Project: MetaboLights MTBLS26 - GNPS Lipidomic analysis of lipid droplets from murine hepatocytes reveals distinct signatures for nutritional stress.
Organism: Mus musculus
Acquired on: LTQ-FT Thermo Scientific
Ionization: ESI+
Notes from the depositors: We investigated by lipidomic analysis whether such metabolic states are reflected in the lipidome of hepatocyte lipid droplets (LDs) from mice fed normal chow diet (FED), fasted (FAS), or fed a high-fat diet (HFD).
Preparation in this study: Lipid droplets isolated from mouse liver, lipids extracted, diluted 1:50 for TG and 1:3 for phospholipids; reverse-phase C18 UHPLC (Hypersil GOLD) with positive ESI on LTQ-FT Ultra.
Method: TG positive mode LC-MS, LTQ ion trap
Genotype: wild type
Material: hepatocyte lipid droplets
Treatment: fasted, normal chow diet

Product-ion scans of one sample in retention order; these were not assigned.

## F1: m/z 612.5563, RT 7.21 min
large (>25%) at m/z 355.0304, 355.9979, 356.9891.
medium (5-25%) at m/z 221.0282, 283.1185, 313.1885, 339.2641, 370.9638, 577.5714, 594.7286.
small (<5%) at m/z 223.1551, 267.0471, 281.0981, 282.1322, 341.2509.

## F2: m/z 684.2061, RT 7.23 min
large (>25%) at m/z 340.9930, 355.0952, 428.9552.
medium (5-25%) at m/z 444.7381.
small (<5%) at m/z 206.9123, 221.2321.

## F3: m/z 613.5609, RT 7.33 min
large (>25%) at m/z 356.1138, 357.0172, 358.0649.
medium (5-25%) at m/z 267.9074, 286.1881, 313.1789, 339.2963, 341.2712, 355.1150, 476.7487, 544.8957, 545.8284, 550.5237, 567.1581, 578.4411, 579.5970.
small (<5%) at m/z 221.1352, 263.0543, 283.2068, 340.0541, 494.2335, 595.8679.

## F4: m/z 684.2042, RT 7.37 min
large (>25%) at m/z 341.0738, 428.9578.
medium (5-25%) at m/z 207.1160, 355.0241.

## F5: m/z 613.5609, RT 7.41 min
large (>25%) at m/z 355.0488, 356.1385, 357.1410, 358.1038, 544.7506.
medium (5-25%) at m/z 223.0966, 291.1379, 313.3809, 314.3164, 341.1502, 372.1393, 374.0783, 486.7332, 566.9915, 595.6473.
small (<5%) at m/z 282.0499, 284.9603, 372.9991, 438.3144, 605.0343.

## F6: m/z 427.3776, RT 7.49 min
large (>25%) at m/z 129.0661, 268.9159, 287.1679.
medium (5-25%) at m/z 358.7340, 409.2263.
small (<5%) at m/z 147.1003, 291.1147, 300.8035, 315.0941, 324.2928, 380.9861, 391.2848.

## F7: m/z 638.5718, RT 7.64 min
large (>25%) at m/z 339.0602, 341.1760, 365.2354.
medium (5-25%) at m/z 263.0537, 395.4575, 434.7714, 449.4326, 463.3106, 491.5454, 569.8789, 570.8954, 575.8026, 580.3131, 603.3176, 620.3840, 620.9942, 621.5095.
small (<5%) at m/z 167.1288, 273.7655, 477.1462, 501.7666, 607.6845.

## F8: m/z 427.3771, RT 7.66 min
large (>25%) at m/z 129.0998, 268.9167, 287.0490.
medium (5-25%) at m/z 358.9100, 409.4006.
small (<5%) at m/z 146.9837, 290.8596, 315.1288, 408.7885.

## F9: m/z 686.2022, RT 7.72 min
large (>25%) at m/z 341.1093, 343.0674, 357.1899, 429.0420, 429.9637, 431.0413.
medium (5-25%) at m/z 221.1051, 342.0691, 617.8042, 650.6305, 668.7437.
small (<5%) at m/z 223.2693, 373.2710, 412.2750, 549.5389, 603.9084.

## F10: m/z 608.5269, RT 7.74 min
large (>25%) at m/z 573.4178, 591.3015.
medium (5-25%) at m/z 311.3296, 472.7788, 539.8926, 540.7641.
small (<5%) at m/z 345.0433.

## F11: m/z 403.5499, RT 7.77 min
large (>25%) at m/z 190.0444, 334.7776.
medium (5-25%) at m/z 267.0048, 284.2501, 314.0816, 317.9088, 319.0501, 329.1103, 335.9961, 343.0070, 356.8874, 385.1337, 386.0052.
small (<5%) at m/z 129.1332, 130.1355, 219.0441, 257.7734, 265.1324, 277.0024, 282.6864, 368.3214.

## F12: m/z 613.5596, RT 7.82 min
large (>25%) at m/z 355.0909, 356.0085, 357.1272, 358.1042, 476.9142, 595.9161.
medium (5-25%) at m/z 222.2730, 267.1725, 268.0927, 269.2253, 282.1804, 283.0105, 313.1997, 340.1872, 341.2641, 342.2413, 431.4740, 486.9175, 544.9752, 578.2308.
small (<5%) at m/z 478.0426, 531.1317.
